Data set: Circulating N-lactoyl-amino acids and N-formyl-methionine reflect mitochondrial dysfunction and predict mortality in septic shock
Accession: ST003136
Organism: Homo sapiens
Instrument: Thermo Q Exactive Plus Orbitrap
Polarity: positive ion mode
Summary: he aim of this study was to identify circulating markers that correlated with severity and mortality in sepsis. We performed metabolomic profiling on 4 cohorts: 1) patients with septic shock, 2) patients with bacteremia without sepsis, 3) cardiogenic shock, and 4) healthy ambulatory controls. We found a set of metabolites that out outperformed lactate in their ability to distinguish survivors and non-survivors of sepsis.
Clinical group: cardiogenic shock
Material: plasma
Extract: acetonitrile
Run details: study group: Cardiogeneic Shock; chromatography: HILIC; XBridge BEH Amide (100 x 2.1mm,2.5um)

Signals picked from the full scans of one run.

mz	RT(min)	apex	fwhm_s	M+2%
91.054	14.35	1.6e5	78	-
279.159	14.35	1.6e5	10	-
205.086	14.35	1.1e5	10	-
134.071	14.35	9.9e4	17	-
288.253	14.35	8.7e4	9	-
358.201	14.35	5.4e4	9	-
460.269	14.35	4.0e4	8	-
473.264	14.35	3.8e4	8	-
148.087	14.35	3.0e4	21	-
146.071	14.35	2.7e4	13	-
255.232	14.35	2.6e4	14	-
111.067	14.35	2.3e4	89	-
290.269	14.37	6.1e5	9	-
331.045	14.37	1.7e5	39	-
262.238	14.37	8.3e4	9	-
256.263	14.37	8.0e4	9	-
258.243	14.37	5.0e4	9	-
228.232	14.37	4.8e4	12	-
554.176	14.37	2.8e4	10	-
371.101	14.37	2.7e4	13	-
394.353	14.37	2.6e4	7	-
287.221	14.37	2.6e4	230	-
353.266	14.37	2.6e4	9	-
352.321	14.37	2.3e4	5	-
438.379	14.37	2.2e4	7	-
147.055	14.37	2.1e4	41	-
282.279	14.39	6.6e4	8	-
144.927	14.39	6.2e4	37	-
318.300	14.39	6.2e4	9	-
382.200	14.39	5.7e4	80	-
242.973	14.39	3.5e4	48	-
244.227	14.39	2.2e4	7	-
138.091	14.41	2.6e4	18	-
207.149	14.41	2.4e4	7	-
381.297	14.41	2.2e4	7	-
78.956	14.43	2.3e4	97	-
125.082	14.43	2.1e4	21	-
125.107	14.45	1.0e5	9	-
142.123	14.45	8.7e4	24	-
353.027	14.45	6.2e4	37	-
